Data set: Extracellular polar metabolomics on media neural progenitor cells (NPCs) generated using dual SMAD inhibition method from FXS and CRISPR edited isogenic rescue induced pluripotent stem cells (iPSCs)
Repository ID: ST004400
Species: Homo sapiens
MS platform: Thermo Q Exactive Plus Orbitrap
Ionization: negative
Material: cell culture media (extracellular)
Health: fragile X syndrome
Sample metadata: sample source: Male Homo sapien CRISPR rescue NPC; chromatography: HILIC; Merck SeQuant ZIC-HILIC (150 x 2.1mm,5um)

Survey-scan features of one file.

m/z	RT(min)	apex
107.035	5.51	4.2e6
133.013	5.51	1.6e6
497.173	5.57	2.5e6
237.205	5.57	1.0e6
237.118	5.57	8.7e5
106.040	5.59	1.8e7
134.046	5.59	6.5e6
122.975	5.59	6.2e6
235.076	5.59	4.4e6
109.039	5.59	3.7e6
129.037	5.59	2.4e6
237.053	5.59	2.0e6
237.211	5.59	1.8e6
237.124	5.59	1.6e6
120.055	5.59	1.4e6
148.050	5.59	1.4e6
159.067	5.59	1.3e6
105.044	5.59	1.2e6
136.050	5.59	1.1e6
251.071	5.59	9.8e5
186.078	5.59	9.8e5
113.023	5.59	8.8e5
238.089	5.59	5.6e6
237.079	5.61	8.0e6
951.390	5.61	8.6e5
237.075	5.61	4.1e6
475.163	5.61	1.4e6
475.155	5.61	1.1e6
128.034	5.63	4.2e7
79.955	5.63	7.2e6
478.188	5.63	2.5e6
713.290	5.63	1.7e6
475.175	5.63	8.9e5
237.091	5.66	1.2e9
95.979	5.66	8.5e5
475.190	5.66	1.7e8
235.076	5.66	3.8e6
473.174	5.66	1.0e6
235.076	5.73	3.8e6
75.007	5.75	1.8e6
101.023	5.75	9.6e5
94.979	5.80	1.7e7
148.043	5.80	3.0e6
125.023	5.80	1.6e6
203.082	5.84	3.0e6
79.955	5.84	1.4e6
89.023	5.87	1.3e7
161.045	5.87	4.3e6
126.935	5.87	1.6e6
128.932	5.87	1.1e6
133.013	5.89	1.1e6
94.979	5.94	1.9e7
128.932	5.94	1.1e6
89.023	5.96	1.2e7
124.990	5.99	1.7e6
76.969	6.01	5.4e6
411.057	6.01	4.6e6
113.023	6.01	9.0e5
106.040	6.06	7.7e6
132.056	6.06	2.2e6
118.040	6.06	1.1e6
120.056	6.06	8.9e5
157.051	6.06	8.8e5
172.957	6.10	6.6e6
489.034	6.10	1.6e6
154.946	6.13	3.0e6
128.034	6.13	2.3e6
94.979	6.15	2.1e7
76.969	6.15	5.7e6
166.053	6.15	1.4e6
89.023	6.18	9.6e6
107.035	6.18	6.2e6
161.045	6.18	4.3e6
132.056	6.18	2.7e6
109.039	6.18	2.4e6
145.051	6.18	2.2e6
83.024	6.18	2.1e6
91.029	6.18	1.4e6
148.051	6.18	1.1e6
128.932	6.18	1.0e6
82.028	6.18	1.0e6
133.051	6.18	9.9e5
122.035	6.18	9.5e5
130.040	6.18	8.6e5
125.023	6.20	1.6e6
154.946	6.25	3.8e6
128.034	6.25	2.0e6
116.070	6.25	8.3e5
122.975	6.34	4.7e6
125.023	6.39	1.5e6
94.979	6.41	2.2e7
89.023	6.41	9.4e6
134.046	6.41	7.1e6
76.969	6.41	5.8e6
161.045	6.41	4.5e6
83.024	6.41	1.7e6
126.935	6.41	1.6e6
113.023	6.41	8.7e5
101.023	6.41	8.5e5
116.070	6.46	3.1e7
